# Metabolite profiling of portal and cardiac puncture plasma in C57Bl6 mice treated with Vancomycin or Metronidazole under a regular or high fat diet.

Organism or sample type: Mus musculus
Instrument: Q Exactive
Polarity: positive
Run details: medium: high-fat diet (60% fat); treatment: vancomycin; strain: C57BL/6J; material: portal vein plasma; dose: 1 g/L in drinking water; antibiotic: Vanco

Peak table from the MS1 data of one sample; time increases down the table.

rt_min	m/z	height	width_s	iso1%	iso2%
4.50	102.066	1.6e6	6	-	-
4.50	214.154	2.7e5	4	-	-
4.50	74.096	1.9e6	2	-	-
4.50	79.021	4.6e5	2	-	-
4.52	74.096	2.4e6	2	-	-
4.52	543.395	1.9e5	8	57	-
4.53	302.068	4.7e5	10	-	-
4.53	550.625	2.4e5	3	46	-
4.54	74.096	2.6e6	2	-	-
4.54	130.158	2.1e6	6	-	-
4.54	143.153	1.6e5	26	-	-
4.54	514.374	2.5e5	9	-	-
4.54	121.039	1.6e5	5	-	-
4.56	214.084	2.2e5	9	-	-
4.57	485.353	2.6e5	10	21	-
4.58	130.049	1.3e6	2	-	-
4.59	130.158	2.3e6	3	-	-
4.59	456.332	2.2e5	9	50	-
4.60	190.070	1.7e6	8	-	-
4.60	134.044	5.4e5	6	5	-
4.60	158.044	4.3e5	7	-	-
4.60	130.049	1.6e6	2	-	-
4.61	176.054	1.1e6	6	-	-
4.61	140.106	5.1e5	10	10	-
4.61	220.018	4.7e5	8	10	39
4.62	83.060	6.9e5	12	-	-
4.62	172.059	4.2e5	8	-	-
4.62	144.981	3.6e5	16	-	-
4.62	146.979	2.2e5	13	-	-
4.62	148.060	2.0e5	8	-	-
4.62	228.106	1.9e5	8	-	-
4.62	276.072	2.5e5	7	-	-
4.62	122.096	2.2e5	9	-	-
4.63	130.158	2.5e6	2	9	-
4.64	332.328	1.1e6	7	22	-
4.64	137.045	2.5e5	5	-	-
4.64	97.028	2.1e5	9	-	-
4.64	102.127	7.3e5	14	-	-
4.64	163.059	2.9e5	10	-	-
4.64	706.146	2.1e5	4	-	-
4.65	304.297	1.6e6	7	21	3
4.65	127.038	3.8e5	10	-	-
4.65	262.072	3.0e5	9	10	-
4.65	198.096	1.2e6	8	-	-
4.65	180.086	6.8e5	9	-	-
4.65	85.028	5.0e5	10	-	-
4.65	162.075	2.7e5	10	-	-
4.65	171.185	1.8e5	18	-	-
4.65	139.122	1.7e5	11	-	-
4.66	262.178	4.8e5	18	18	-
4.66	145.049	4.5e5	10	-	-
4.66	261.129	2.5e5	5	13	-
4.66	248.093	2.4e5	2	-	-
4.66	210.096	2.4e5	7	-	-
4.66	536.386	1.6e5	4	54	-
4.66	130.158	2.8e6	2	-	-
4.66	285.088	4.6e5	9	13	8
4.66	186.221	3.8e5	6	16	-
4.66	261.088	3.7e5	26	-	-
4.66	168.064	3.6e5	4	11	-
4.66	228.267	2.2e5	6	21	-
4.66	368.422	1.8e5	6	27	-
4.66	496.269	1.0e6	3	31	-
4.67	126.021	6.3e5	1	-	-
4.67	259.073	2.1e5	6	-	-
4.68	538.278	1.4e6	3	23	-
4.68	531.307	1.2e6	4	30	-
4.68	240.150	1.9e5	5	-	-
4.68	500.300	1.1e6	3	36	-
4.68	514.280	9.6e5	3	33	-
4.68	515.311	6.6e5	3	-	-
4.68	385.271	2.0e5	2	-	-
4.69	517.327	2.7e6	3	30	-
4.69	497.301	4.8e5	2	-	-
4.69	361.270	2.7e5	2	-	-
4.69	450.264	2.5e5	2	-	-
4.69	198.042	1.7e5	1	-	-
4.69	126.021	1.8e6	2	-	-
4.69	482.290	1.1e6	2	42	-
4.69	483.272	5.8e5	2	-	-
4.69	154.016	2.1e5	2	-	-
4.70	518.289	4.3e5	3	-	-
4.70	308.292	1.6e5	1	-	-
4.70	463.267	1.8e6	3	-	-
4.70	282.277	6.4e5	2	-	-
4.70	168.031	8.1e5	2	-	-
4.70	337.271	6.9e5	2	-	-
4.70	500.280	5.6e5	2	-	-
4.70	478.259	4.8e5	2	-	-
4.71	482.269	1.4e6	1	-	-
4.71	339.287	5.9e5	2	-	-
4.71	160.052	6.1e5	3	-	-
4.72	157.028	1.8e6	6	-	-
4.72	139.053	1.0e6	2	-	-
4.72	558.287	9.4e5	3	-	-
4.72	640.222	8.8e5	4	-	-
4.74	561.352	2.5e6	3	38	-
4.74	256.173	1.1e6	9	-	-
4.74	697.204	8.7e5	3	-	-
4.74	161.026	1.3e6	3	-	-
4.74	240.179	4.7e5	5	-	-
4.75	159.038	1.4e6	3	-	-
4.75	640.237	1.1e6	3	-	-
4.75	408.383	4.2e5	4	-	-
4.76	533.390	4.6e5	2	-	-
4.77	218.047	1.2e6	5	-	-
4.77	160.114	3.9e5	7	-	-
4.80	151.095	9.2e5	5	-	-
4.81	168.064	1.2e6	4	-	-
4.81	160.056	1.0e6	1	-	-
4.81	284.204	4.4e5	3	-	-
4.81	139.053	4.2e5	8	-	-
4.82	239.147	2.4e6	13	-	-
4.82	151.060	9.7e5	2	-	-
4.82	83.016	5.0e5	6	-	-
4.82	408.353	4.3e5	4	-	-
4.82	101.003	1.6e6	8	-	-
4.82	159.038	1.4e6	5	-	-
4.83	640.241	4.8e5	1	-	-
4.85	408.347	3.2e5	2	-	-
4.86	160.057	6.6e5	5	-	-
4.86	157.029	9.7e5	1	-	-
4.87	391.099	1.1e6	3	-	-
4.87	199.099	1.5e6	10	-	-
4.89	171.148	2.9e5	3	-	-
4.89	151.096	6.6e5	2	-	-
4.90	162.075	7.7e5	8	-	-
4.90	640.232	5.3e5	3	-	-
4.90	160.055	3.1e5	2	-	-
4.91	386.143	5.4e5	2	-	-
4.91	163.059	1.4e6	11	-	-
4.91	79.003	7.3e5	3	-	-
4.91	145.049	2.7e6	10	-	-
4.91	79.031	1.5e6	2	-	-
4.91	616.170	5.7e5	8	-	-
4.91	200.100	4.6e5	2	-	-
4.92	366.098	5.5e5	3	-	-
4.95	518.302	4.5e5	3	-	-
4.95	391.281	1.7e5	3	-	-
4.97	538.278	2.3e6	5	29	-
4.97	168.064	1.6e5	3	-	-
4.98	136.038	6.9e5	1	-	-
4.98	100.075	2.8e5	1	-	-
4.98	271.090	7.1e5	3	-	-
4.98	492.213	2.6e5	2	-	-
4.99	366.099	4.3e5	2	-	-
4.99	146.052	2.1e5	2	-	-
4.99	85.028	1.9e6	9	-	-
4.99	244.077	6.4e5	3	-	-
4.99	580.411	3.1e5	2	-	-
4.99	154.049	2.4e6	3	8	-
4.99	127.038	1.6e6	9	-	-
4.99	136.038	1.4e6	1	-	-
4.99	97.028	1.1e6	8	-	-
4.99	342.137	3.9e5	1	-	-
4.99	144.065	3.1e5	5	-	-
4.99	383.113	3.0e5	2	-	-
4.99	130.049	2.4e5	3	-	-
4.99	410.048	2.2e5	2	-	-
5.00	651.529	4.8e5	3	53	-
5.00	109.028	2.6e5	4	-	-
5.00	204.085	2.0e5	5	-	-
5.00	640.239	2.0e5	2	-	-
5.00	146.979	3.1e5	9	-	-
5.00	177.065	1.8e5	2	-	-
5.01	219.025	1.8e5	3	-	-
5.01	81.025	1.4e6	5	-	-
5.01	136.038	8.7e5	2	-	-
5.02	625.513	8.2e5	4	48	-
5.03	227.149	2.7e5	4	-	-
5.03	160.057	1.9e5	3	-	-
5.03	613.514	1.9e5	3	-	-
5.03	623.498	2.9e5	3	53	-
5.04	630.540	3.3e5	3	-	-
5.05	499.288	3.4e5	3	-	-
5.05	609.431	1.9e5	2	-	-
5.05	580.914	1.7e5	1	-	-
5.06	538.278	2.7e5	2	19	-
5.06	535.329	1.6e5	2	-	-
5.06	630.549	4.7e5	2	28	-
5.06	551.392	4.0e5	4	40	-
5.06	660.465	2.7e5	5	72	-
5.07	602.518	4.3e5	3	-	-
5.07	81.025	7.7e5	2	-	-
5.08	601.515	9.0e5	3	-	-
5.09	522.371	3.6e5	3	26	-
5.10	268.102	7.7e5	5	16	-
5.10	493.350	2.6e5	6	-	-
5.10	466.172	2.4e5	2	-	-
5.10	494.204	1.7e5	2	-	-
5.10	578.518	2.2e5	3	-	-
5.10	632.447	1.8e5	4	-	-
5.11	474.324	2.0e5	6	-	-
5.11	172.096	4.8e5	7	-	-
5.11	152.056	3.7e5	5	-	-
5.12	577.516	3.9e5	3	-	-
5.12	631.445	3.1e5	5	-	-
5.12	202.052	2.4e5	5	-	-
5.12	522.873	1.9e5	4	-	-
5.12	80.020	2.3e6	1	-	-
5.12	575.499	1.8e6	3	43	-
5.12	602.425	4.4e5	7	37	-
5.12	190.106	4.2e5	6	-	-
5.12	226.127	2.2e5	4	-	-
5.14	602.927	3.0e5	7	-	-
5.14	416.282	2.6e5	7	-	-
5.14	631.946	2.5e5	6	-	-
5.14	307.024	2.2e5	5	-	-
5.16	391.099	5.5e5	4	-	-
5.16	74.096	1.9e6	7	-	-
5.18	74.096	2.1e6	1	-	-
5.18	263.072	6.8e5	12	-	-
5.18	140.999	4.5e5	72	-	-
5.18	573.404	4.4e5	7	74	-
5.18	219.025	2.7e5	5	-	-
5.18	711.498	1.8e5	6	88	-
5.18	300.199	2.4e6	7	-	-
5.18	283.173	1.0e6	7	13	-
5.18	298.112	9.7e5	7	-	-
5.18	256.174	5.9e5	24	-	-
5.18	284.205	3.5e5	18	-	-
5.18	682.477	2.8e5	7	79	-
5.18	653.959	2.5e5	7	-	-
5.18	143.153	1.7e5	28	-	-
5.19	328.230	3.8e5	8	22	-
5.19	240.151	1.8e5	14	-	-
5.20	320.094	4.2e5	5	17	-
5.20	166.071	3.2e5	5	-	-
5.20	464.329	1.8e5	4	-	-
5.20	301.203	3.2e5	8	-	-
5.20	305.155	2.2e5	7	-	-
5.21	83.060	9.5e5	20	-	-
5.21	653.458	3.7e5	7	35	-
5.21	85.039	2.2e5	23	-	-
5.21	358.241	1.7e5	6	-	-
5.22	103.050	2.1e5	8	-	-
5.24	544.384	3.7e5	8	51	-
5.24	686.275	1.9e5	4	45	-
5.25	273.046	6.1e5	8	-	-
5.25	280.148	3.7e5	8	-	-
5.25	624.939	3.0e5	7	-	-
5.25	505.386	1.6e5	4	61	-
5.25	74.096	2.3e6	6	-	-
5.26	238.092	3.0e5	5	-	-
5.27	260.073	8.8e5	9	12	-
5.27	624.437	4.3e5	7	-	-
5.27	704.490	2.6e5	5	-	-
5.28	240.179	3.9e5	29	-	-
5.28	515.363	1.7e5	9	-	-
5.29	80.020	1.2e6	2	-	-
5.30	595.417	3.8e5	8	59	-
5.30	704.992	2.1e5	5	-	-
5.30	81.025	3.2e5	2	-	-
5.31	74.096	2.3e6	2	-	-
5.31	257.111	2.7e5	5	19	-
5.31	734.013	1.7e5	6	-	-
5.31	215.063	1.7e5	7	-	-
5.32	233.062	1.1e6	7	9	-
5.32	173.077	2.1e5	21	-	-
5.33	211.043	3.0e5	11	-	-
5.33	550.625	7.1e5	4	41	-
5.33	518.350	1.7e5	6	-	-
5.35	80.020	9.7e5	2	-	-
5.35	74.096	2.3e6	1	-	-
5.35	81.025	2.6e5	2	-	-
5.36	130.158	1.0e6	23	-	-
5.36	135.101	2.4e5	65	-	-
5.36	522.594	1.7e5	3	35	-
5.37	675.470	3.3e5	8	71	-
5.37	566.898	1.7e5	6	-	-
5.38	74.096	2.5e6	2	-	-
5.38	80.020	9.0e5	3	-	-
5.38	244.077	8.5e5	11	10	-
5.38	245.073	2.0e5	7	-	-
5.38	244.060	2.3e5	4	-	-
5.39	223.987	2.6e5	68	-	-
5.39	509.696	2.2e5	5	-	-
5.39	100.111	1.7e5	29	-	-
5.39	566.396	2.4e5	8	-	-
5.40	215.092	1.7e6	77	-	-
5.40	646.450	3.4e5	8	-	-
5.40	190.049	2.1e6	3	11	-
5.40	158.026	1.2e6	76	-	-
5.40	162.075	2.1e5	4	-	-
5.41	74.096	2.5e6	2	-	-
5.41	196.153	3.3e5	22	-	-
5.41	527.400	2.4e5	3	-	-
5.41	114.091	2.3e5	54	-	-
5.41	113.070	1.6e5	4	-	-
5.41	296.043	2.2e5	21	-	-
5.41	245.946	1.7e5	5	-	-
5.42	220.062	3.3e5	6	-	-
5.42	130.049	2.0e5	8	-	-
5.42	120.011	8.6e5	2	-	-
5.42	130.060	4.0e5	25	-	-
5.42	460.308	2.1e5	6	-	-
5.42	267.135	1.9e5	5	23	-
5.43	646.952	2.3e5	7	43	-
5.43	222.078	1.8e5	5	-	-
5.43	726.504	2.1e5	6	51	-
5.43	202.982	1.9e5	4	-	-
5.44	120.011	9.6e5	3	-	-
5.44	122.026	5.6e5	4	-	-
5.44	323.001	4.7e5	4	10	18
5.44	74.096	2.6e6	2	-	-
5.44	219.009	1.3e6	5	4	10
5.44	223.964	4.6e5	5	-	-
5.44	144.008	4.6e5	5	4	-
5.44	537.376	1.8e5	8	53	-
5.44	183.112	7.2e5	5	9	-
5.45	617.429	2.7e5	7	64	-
5.46	226.109	4.7e5	5	-	-
5.47	133.071	2.8e5	4	-	-
5.47	74.096	2.4e6	2	-	-
5.47	181.052	1.2e6	5	6	-
5.47	222.096	1.0e6	6	10	-
5.47	80.020	6.7e5	3	-	-
5.47	312.128	4.8e5	4	13	-
5.47	697.483	2.3e5	7	-	-
5.47	180.086	1.9e5	4	-	-
5.47	342.137	1.7e5	1	-	-
5.47	138.054	1.7e5	13	-	-
5.48	708.141	1.4e6	4	38	16
5.48	112.050	2.2e5	2	-	-
5.48	214.084	2.4e5	8	-	-
5.49	74.096	2.2e6	2	-	-
5.50	226.081	1.1e6	5	12	-
5.50	151.096	7.8e5	69	-	-
5.50	155.053	3.6e5	5	-	-
5.50	112.050	2.2e5	2	-	-
5.50	290.083	1.8e5	5	-	-
5.50	774.536	1.6e6	3	50	-
5.50	204.085	1.1e6	15	-	-
5.50	83.060	8.2e5	6	-	-
5.50	697.984	2.3e5	5	-	-
5.50	86.282	2.2e5	2	-	-
5.50	762.571	2.2e5	3	47	20
5.50	588.409	2.1e5	10	58	-
5.51	780.581	9.7e5	8	48	-
5.51	772.520	2.5e5	2	40	-
5.52	788.515	2.9e5	5	54	-
5.52	762.535	2.0e5	3	44	-
5.53	668.463	2.4e5	7	88	-
5.53	83.168	2.2e5	3	-	-
5.53	524.371	1.8e5	6	100	-
5.55	790.531	1.8e6	3	49	-
5.55	327.199	2.6e5	6	18	-
5.55	792.546	2.4e6	3	49	21
5.55	344.225	1.8e6	6	17	-
5.55	549.413	2.1e5	3	52	-
5.56	244.077	1.7e6	11	-	-
5.56	136.061	3.1e5	4	-	-
5.56	387.355	2.1e5	3	-	-
5.56	205.067	1.4e6	7	8	-
5.56	140.106	2.6e5	12	-	-
5.56	446.293	1.6e5	4	29	-
5.56	360.336	1.2e6	4	23	32
5.56	782.598	9.7e5	4	45	17
5.57	428.246	2.6e5	10	-	-
5.57	85.393	2.4e5	3	-	-
5.57	639.442	2.3e5	8	-	-
5.57	385.086	2.7e6	4	18	9
5.58	388.391	3.9e5	3	-	-
5.58	144.065	1.7e5	16	-	-
5.59	267.153	6.9e5	6	-	-
5.59	186.075	3.3e5	14	7	-
5.59	505.024	2.0e5	7	76	-
5.59	639.944	1.8e5	8	-	-
5.59	84.943	1.7e5	3	-	-
5.59	84.945	2.6e5	3	-	-
5.60	750.536	2.1e6	4	42	-
5.60	754.567	2.1e6	4	47	14
5.60	762.499	2.4e5	4	44	-
5.60	728.552	7.9e5	3	46	-
5.60	474.203	2.4e5	4	-	-
5.60	559.388	1.7e5	7	48	-
5.61	342.370	1.9e5	4	-	-
5.61	726.537	5.4e5	4	50	-
5.62	771.561	2.7e5	6	-	-
5.62	738.500	2.1e5	3	49	-
5.62	74.096	2.5e6	5	-	-
5.62	702.537	4.2e5	3	46	-
5.63	700.521	8.9e5	3	41	-
5.63	83.060	7.8e5	7	6	-
5.63	745.491	3.4e5	3	56	-
5.63	332.307	2.9e5	6	28	-
5.64	307.163	2.6e5	3	16	-
5.64	82.726	2.2e5	1	-	-
5.64	276.068	5.5e5	4	-	-
5.64	719.496	2.0e5	7	-	-
5.64	758.597	5.3e5	3	-	-
5.65	74.096	2.5e6	2	-	-
5.65	185.127	8.2e5	4	10	-
5.65	366.289	6.2e5	4	22	33
5.65	714.307	3.3e5	3	42	-
5.65	82.726	3.0e5	2	-	-
5.65	690.475	2.4e5	7	-	-
5.65	82.724	2.0e5	2	-	-
5.65	168.122	1.8e5	56	-	-
5.65	610.421	1.8e5	9	-	-
